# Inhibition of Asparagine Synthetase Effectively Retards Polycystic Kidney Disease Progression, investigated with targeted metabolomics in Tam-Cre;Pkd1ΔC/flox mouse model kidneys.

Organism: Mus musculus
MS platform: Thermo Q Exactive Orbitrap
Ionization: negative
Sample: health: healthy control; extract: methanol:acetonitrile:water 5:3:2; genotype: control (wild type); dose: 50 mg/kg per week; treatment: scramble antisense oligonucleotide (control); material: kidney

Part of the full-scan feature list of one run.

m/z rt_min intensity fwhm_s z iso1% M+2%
401.218 1.82 1.4e5 2 - - -
345.155 1.82 1.0e5 7 - - -
187.098 1.82 9.5e4 2 - - -
243.124 1.82 8.8e4 5 - - -
301.202 1.82 6.6e4 3 - - -
161.064 1.82 6.5e4 4 - - -
533.663 1.82 6.4e4 1 - - -
379.161 1.82 6.2e4 1 - - -
507.810 1.83 7.4e5 1 - - -
505.813 1.83 7.4e5 1 - - -
482.789 1.83 6.3e5 1 - - -
127.001 1.83 5.9e5 21 - - -
371.207 1.83 4.2e5 1 1 18 -
476.796 1.83 3.6e5 1 - - -
503.815 1.83 2.7e5 1 - - -
509.808 1.83 2.4e5 1 - - -
175.080 1.83 2.2e5 3 - - -
524.657 1.83 1.9e5 1 2 40 -
101.024 1.83 1.8e5 10 - - -
562.751 1.83 1.6e5 1 - - -
560.753 1.83 1.6e5 2 - - -
442.817 1.83 1.5e5 1 - - -
279.127 1.83 1.5e5 3 - - -
522.671 1.83 1.4e5 2 - - -
444.815 1.83 1.4e5 1 - - -
512.657 1.83 1.3e5 2 - - -
511.183 1.83 1.2e5 1 - - -
256.086 1.83 1.1e5 1 - - -
285.126 1.83 1.0e5 2 - - -
484.786 1.83 1.0e5 1 - - -
235.137 1.83 1.0e5 1 - - -
289.166 1.83 8.8e4 2 - - -
544.740 1.83 8.6e4 1 - - -
283.119 1.83 8.0e4 7 - - -
542.743 1.83 7.7e4 1 - - -
209.085 1.83 7.6e4 1 - - -
375.166 1.83 7.5e4 7 - - -
664.891 1.83 6.1e4 1 - - -
187.134 1.83 5.1e5 1 - - -
500.658 1.83 4.8e5 1 2 47 -
241.145 1.83 1.8e5 3 - - -
380.051 1.83 1.6e5 4 - - -
363.060 1.83 1.5e5 4 - - -
185.082 1.83 1.3e5 5 - - -
301.121 1.83 1.3e5 1 - - -
257.187 1.83 1.3e5 1 - - -
269.085 1.83 1.1e5 1 - - -
303.145 1.83 1.0e5 3 - - -
93.001 1.83 8.1e4 7 - - -
297.171 1.83 7.1e4 5 - - -
329.124 1.83 7.0e4 5 - - -
431.229 1.83 5.6e5 2 1 21 -
335.060 1.83 2.9e5 1 - - -
298.156 1.83 2.5e5 2 - - -
272.133 1.83 1.9e5 2 - - -
115.040 1.83 1.7e5 22 - - -
262.096 1.83 1.7e5 2 - - -
157.069 1.83 1.4e5 4 - - -
216.106 1.83 1.0e5 1 - - -
316.159 1.83 1.0e5 2 - - -
416.980 1.83 1.0e5 3 - - -
434.991 1.83 1.0e5 4 - - -
252.161 1.83 8.9e4 2 - - -
101.061 1.83 8.7e4 73 - - -
285.134 1.83 6.2e4 11 - - -
229.145 1.84 5.6e5 2 1 14 -
272.187 1.84 3.8e5 1 - - -
330.134 1.84 3.0e5 2 2 25 -
661.276 1.84 1.8e5 1 - - -
307.195 1.84 1.4e5 2 - - -
536.657 1.84 1.2e5 1 - - -
240.106 1.84 8.6e4 2 - - -
82.041 1.84 6.3e4 22 - - -
346.169 1.84 6.2e4 1 - - -
249.153 1.84 5.1e5 1 - - -
257.176 1.84 3.8e5 1 - - -
300.043 1.84 3.0e5 4 1 14 -
345.050 1.84 2.9e5 8 - - -
318.980 1.84 1.9e5 1 - - -
317.124 1.84 1.5e5 3 - - -
329.161 1.84 1.2e5 4 - - -
241.108 1.84 1.1e5 4 - - -
377.076 1.84 9.9e4 4 - - -
351.185 1.84 7.2e4 1 - - -
489.237 1.84 6.9e4 2 - - -
289.129 1.84 6.9e4 5 - - -
526.672 1.85 4.0e5 2 2 47 -
267.073 1.85 2.4e5 5 - - -
377.022 1.85 1.8e5 3 1 21 -
362.970 1.85 1.7e5 1 - - -
287.087 1.85 1.6e5 5 - - -
87.009 1.85 1.4e5 11 - - -
341.000 1.85 1.2e5 4 - - -
325.148 1.85 1.1e5 2 - - -
281.088 1.85 9.8e4 5 - - -
344.152 1.85 8.8e4 2 - - -
242.074 1.85 8.7e4 4 - - -
355.029 1.85 8.5e4 3 - - -
337.009 1.85 8.2e4 4 - - -
347.047 1.85 6.6e4 2 - - -
342.000 1.85 6.5e4 4 - - -
314.143 1.85 6.1e4 3 - - -
357.155 1.85 5.8e5 1 1 20 -
127.001 1.85 5.6e5 2 - - -
134.895 1.85 5.1e5 2 - - -
274.148 1.85 2.6e5 1 1 25 -
353.032 1.85 1.7e5 4 - - -
449.150 1.85 1.2e5 1 - - -
271.119 1.85 1.1e5 4 - - -
625.308 1.85 1.0e5 1 - - -
367.032 1.85 9.8e4 3 - - -
387.202 1.85 9.3e4 2 - - -
223.101 1.85 8.8e4 4 - - -
313.148 1.85 7.9e4 2 - - -
199.098 1.85 6.1e4 11 - - -
403.234 1.85 6.1e4 1 - - -
343.140 1.86 6.6e5 2 1 19 -
426.968 1.86 3.8e5 1 - - -
194.906 1.86 2.6e5 5 - - -
276.054 1.86 2.1e5 5 - - -
331.140 1.86 1.9e5 4 - - -
283.110 1.86 1.5e5 2 - - -
313.129 1.86 1.4e5 2 - - -
317.161 1.86 1.3e5 5 - - -
257.103 1.86 1.1e5 4 - - -
415.234 1.86 9.3e4 2 - - -
333.111 1.86 9.0e4 2 - - -
305.161 1.86 9.0e4 6 - - -
318.175 1.86 8.9e4 1 - - -
357.014 1.86 7.9e4 5 - - -
359.135 1.86 7.7e4 2 - - -
389.218 1.86 6.6e4 4 - - -
447.134 1.86 7.1e5 1 1 26 -
106.041 1.86 4.9e5 1 - - -
307.065 1.86 1.1e5 4 - - -
259.155 1.86 1.0e5 3 - - -
539.681 1.86 8.8e4 1 - - -
333.156 1.86 8.1e4 5 - - -
443.141 1.87 6.6e5 5 1 21 15
301.158 1.87 3.9e5 1 - - -
121.030 1.87 3.5e5 4 1 10 -
340.002 1.87 2.7e5 4 - - -
527.679 1.87 1.1e5 2 - - -
155.071 1.87 9.9e4 5 - - -
146.966 1.87 8.3e4 5 - - -
352.205 1.87 7.6e4 2 - - -
513.255 1.87 7.1e4 1 - - -
383.010 1.87 6.6e4 7 - - -
221.067 1.87 7.0e5 5 - - -
300.098 1.87 6.4e5 5 - - -
302.073 1.87 5.9e5 5 - - -
412.966 1.87 3.6e5 1 - - -
305.033 1.87 2.3e5 6 1 15 -
326.122 1.87 2.0e5 2 - - -
242.122 1.87 1.8e5 3 - - -
368.977 1.87 1.8e5 1 - - -
297.065 1.87 1.3e5 5 - - -
261.026 1.87 1.1e5 4 - - -
321.081 1.87 1.0e5 4 - - -
553.338 1.87 9.7e4 1 - - -
156.991 1.87 9.1e4 12 - - -
278.051 1.87 8.1e4 4 - - -
359.164 1.87 7.9e4 1 - - -
298.148 1.87 7.9e4 2 - - -
458.812 1.87 7.9e4 1 - - -
474.825 1.87 7.7e4 1 - - -
205.107 1.87 7.2e4 8 - - -
256.846 1.87 6.8e4 6 - - -
230.122 1.88 3.1e5 2 - - -
327.164 1.88 1.8e5 2 - - -
183.103 1.88 8.4e4 2 - - -
201.906 1.88 7.1e4 5 - - -
287.169 1.88 6.3e4 2 - - -
485.682 1.88 2.3e5 1 - - -
473.682 1.88 1.8e5 1 - - -
237.117 1.88 1.7e5 1 - - -
324.164 1.88 8.2e4 2 - - -
113.061 1.88 7.9e4 15 - - -
375.203 1.88 7.4e4 8 - - -
293.143 1.88 7.4e5 1 1 14 34
117.929 1.88 6.7e5 8 - - -
160.936 1.88 5.7e5 16 - - -
146.025 1.88 3.4e5 3 - - -
515.681 1.88 2.6e5 1 2 35 -
98.025 1.88 1.9e5 8 - - -
300.164 1.88 1.9e5 2 - - -
215.092 1.88 1.0e5 3 - - -
143.108 1.88 9.6e4 4 - - -
321.156 1.88 8.3e4 3 - - -
325.166 1.88 7.4e4 2 - - -
449.130 1.88 7.2e4 5 - - -
344.190 1.88 6.9e4 2 - - -
303.073 1.88 6.7e4 4 - - -
145.051 1.88 6.4e4 7 - - -
317.197 1.88 6.4e4 3 - - -
293.179 1.89 1.6e5 3 - - -
159.939 1.89 1.5e5 15 - - -
254.176 1.89 9.6e4 2 - - -
379.216 1.89 7.7e4 2 - - -
265.130 1.89 7.5e4 1 - - -
267.160 1.89 6.4e4 3 - - -
366.167 1.89 6.1e4 2 - - -
436.283 1.89 6.0e5 4 1 26 -
285.117 1.89 2.3e5 1 - - -
201.113 1.89 2.1e5 2 - - -
135.045 1.89 2.0e5 2 - - -
341.179 1.89 1.5e5 2 - - -
211.134 1.89 1.4e5 2 - - -
353.179 1.89 1.0e5 2 - - -
263.169 1.89 9.5e4 1 - - -
343.158 1.89 9.4e4 2 - - -
453.234 1.89 6.7e4 2 - - -
182.989 1.90 2.5e5 2 - - -
153.092 1.90 1.5e5 2 - - -
403.234 1.90 1.0e5 2 - - -
628.362 1.90 7.5e4 2 - - -
263.132 1.90 7.3e4 1 - - -
255.010 1.90 7.3e4 2 - - -
221.128 1.90 7.2e4 2 - - -
71.014 1.90 6.2e4 71 - - -
227.165 1.90 6.1e4 4 - - -
185.118 1.90 3.9e5 2 1 13 -
482.261 1.90 2.1e5 1 - - -
201.150 1.90 2.0e5 4 - - -
283.137 1.90 1.6e5 2 - - -
342.101 1.90 1.6e5 1 - - -
310.164 1.90 1.4e5 1 - - -
304.213 1.90 1.3e5 1 - - -
504.309 1.90 1.1e5 2 - - -
646.334 1.90 9.3e4 2 - - -
328.232 1.90 8.5e4 10 - - -
280.138 1.90 8.0e4 1 - - -
315.175 1.90 7.5e4 1 - - -
311.132 1.90 6.8e4 1 - - -
286.202 1.90 6.7e4 1 - - -
636.261 1.91 2.0e5 2 1 43 -
580.326 1.91 1.6e5 2 - - -
474.690 1.91 1.3e5 1 - - -
249.023 1.91 1.2e5 1 - - -
359.171 1.91 1.0e5 8 - - -
354.174 1.91 9.9e4 1 - - -
554.302 1.91 9.6e4 1 - - -
632.318 1.91 9.3e4 2 - - -
435.202 1.91 8.0e4 1 - - -
660.350 1.91 7.1e4 2 - - -
405.268 1.91 6.1e4 2 - - -
161.100 1.91 5.1e5 11 - - -
534.984 1.91 3.1e5 1 - - -
246.153 1.91 1.8e5 1 - - -
256.192 1.91 1.7e5 1 - - -
329.233 1.91 1.5e5 1 - - -
796.517 1.91 1.4e5 1 - - -
301.129 1.91 1.3e5 4 - - -
315.145 1.91 1.3e5 6 - - -
506.990 1.91 1.2e5 1 - - -
313.114 1.91 1.2e5 9 - - -
373.187 1.91 1.0e5 6 - - -
418.227 1.91 8.5e4 2 - - -
309.171 1.91 7.6e4 1 - - -
520.368 1.91 7.2e4 1 - - -
484.223 1.91 6.8e4 2 - - -
165.041 1.92 6.2e5 1 - - -
289.184 1.92 4.7e5 2 1 23 -
359.066 1.92 3.4e5 8 - - -
326.180 1.92 2.6e5 1 - - -
661.366 1.92 2.4e5 1 1 43 -
345.172 1.92 2.2e5 2 - - -
225.062 1.92 2.0e5 2 - - -
278.184 1.92 1.8e5 2 - - -
392.977 1.92 1.5e5 1 - - -
555.376 1.92 1.1e5 1 - - -
540.331 1.92 1.0e5 2 - - -
69.296 1.92 1.0e5 1 - - -
346.206 1.92 9.8e4 1 - - -
211.046 1.92 9.1e4 2 - - -
99.045 1.92 7.7e4 19 - - -
193.087 1.92 6.9e4 2 - - -
417.102 1.92 6.6e4 1 - - -
347.171 1.92 6.2e4 8 - - -
377.109 1.92 5.2e5 2 - - -
309.153 1.92 3.3e5 2 1 27 -
302.180 1.92 2.7e5 1 - - -
476.979 1.92 1.4e5 1 - - -
327.145 1.92 7.7e4 4 - - -
575.345 1.92 7.2e4 1 - - -
568.268 1.92 6.2e5 1 1 38 -
263.165 1.92 3.5e5 1 - - -
68.810 1.92 2.8e5 2 - - -
307.159 1.92 1.9e5 1 - - -
414.232 1.92 1.3e5 1 - - -
71.477 1.92 1.2e5 1 - - -
355.195 1.92 1.1e5 4 - - -
419.229 1.92 6.8e4 2 - - -
216.854 1.93 4.5e5 3 - - -
365.073 1.93 4.0e5 1 - - -
266.148 1.93 3.2e5 1 - - -
604.362 1.93 2.6e5 2 1 28 -
479.302 1.93 2.4e5 1 - - -
719.214 1.93 2.0e5 1 - - -
397.078 1.93 2.0e5 1 - - -
526.351 1.93 1.9e5 4 1 29 -
333.135 1.93 1.9e5 1 - - -
590.347 1.93 1.8e5 2 - - -
520.268 1.93 1.5e5 2 - - -
352.195 1.93 1.1e5 2 - - -
743.214 1.93 1.0e5 1 - - -
673.421 1.93 9.2e4 1 - - -
217.854 1.93 8.9e4 4 - - -
360.066 1.93 8.7e4 1 - - -
284.103 1.93 7.6e4 6 - - -
161.936 1.93 7.5e4 11 - - -
259.119 1.93 7.0e4 5 - - -
587.307 1.93 3.4e5 1 1 22 -
540.367 1.93 3.0e5 3 1 35 -
79.957 1.93 2.5e5 4 - - -
253.093 1.93 1.6e5 8 - - -
649.330 1.93 1.5e5 1 1 50 -
144.046 1.93 1.5e5 2 - - -
79.958 1.93 9.1e4 3 - - -
223.028 1.93 6.3e4 2 - - -
321.174 1.94 7.4e5 2 1 25 45
239.067 1.94 2.7e5 1 - - -
321.211 1.94 1.4e5 2 - - -
239.093 1.94 8.8e4 5 - - -
664.419 1.94 8.5e4 4 - - -
114.020 1.94 7.1e4 5 - - -
405.213 1.94 6.7e4 4 - - -
283.104 1.94 5.4e5 10 - - -
391.125 1.94 5.1e5 2 1 19 -
253.145 1.94 4.1e5 2 1 24 -
337.186 1.94 2.8e5 3 1 29 -
645.305 1.94 2.7e5 2 1 34 -
359.187 1.94 2.2e5 2 - - -
461.254 1.94 1.1e5 1 - - -
209.155 1.94 1.1e5 1 - - -
270.208 1.94 9.8e4 2 - - -
72.800 1.94 9.7e4 1 - - -
583.407 1.94 8.9e4 1 - - -
331.176 1.94 8.7e4 10 - - -
372.221 1.94 8.4e4 1 - - -
361.187 1.94 7.9e4 3 - - -
385.187 1.94 6.4e4 7 - - -
399.203 1.94 6.1e4 4 - - -
237.098 1.95 6.5e5 10 - - -
568.362 1.95 6.3e5 3 1 31 -
243.160 1.95 5.9e5 2 1 11 -
420.243 1.95 5.4e5 2 1 27 11
417.228 1.95 4.2e5 1 1 27 -
379.156 1.95 2.7e5 2 - - -
675.382 1.95 2.6e5 2 - - -
603.376 1.95 1.9e5 1 - - -
592.306 1.95 1.6e5 1 - - -
287.186 1.95 1.1e5 2 - - -
496.268 1.95 5.9e5 1 1 27 -
531.273 1.95 4.2e5 2 1 38 -
411.094 1.95 4.0e5 2 - - -
328.195 1.95 3.7e5 2 - - -
208.109 1.95 2.6e5 8 - - -
527.782 1.95 1.8e5 1 2 53 -
607.198 1.95 1.8e5 1 - - -
655.198 1.95 1.6e5 2 - - -
208.105 1.95 1.5e5 10 - - -
570.284 1.95 1.3e5 2 - - -
695.350 1.95 1.1e5 1 - - -
631.198 1.95 1.0e5 1 - - -
357.192 1.95 9.3e4 5 - - -
209.103 1.95 9.1e4 9 - - -
393.228 1.95 8.1e4 1 - - -
452.278 1.95 7.8e4 4 - - -
597.305 1.96 6.8e5 2 1 27 -
557.309 1.96 2.1e5 1 - - -
552.273 1.96 2.0e5 1 - - -
528.273 1.96 1.8e5 1 - - -
183.013 1.96 1.3e5 4 - - -
295.086 1.96 1.2e5 7 - - -
623.345 1.96 1.1e5 1 - - -
407.245 1.96 7.8e4 2 - - -
412.172 1.96 7.4e4 1 - - -
287.150 1.96 7.0e4 6 - - -
409.099 1.96 6.7e4 1 - - -
282.153 1.96 6.7e4 4 - - -
225.113 1.96 6.6e4 2 - - -
138.020 1.96 4.9e5 2 - - -
129.092 1.96 4.5e5 4 - - -
434.237 1.96 3.2e5 1 - - -
386.237 1.96 2.8e5 2 - - -
410.237 1.96 2.7e5 1 - - -
522.284 1.96 2.4e5 2 - - -
398.237 1.96 2.1e5 1 - - -
432.222 1.96 1.5e5 2 - - -
238.098 1.96 9.2e4 8 - - -
617.391 1.96 8.8e4 1 - - -
271.155 1.96 7.8e4 11 - - -
144.923 1.96 7.4e4 4 - - -
688.419 1.96 7.0e4 3 - - -
405.141 1.97 2.6e5 1 - - -
373.203 1.97 9.4e4 2 - - -
371.226 1.97 6.7e4 5 - - -
601.323 1.97 6.7e5 1 1 37 -
329.197 1.97 3.2e5 2 - - -
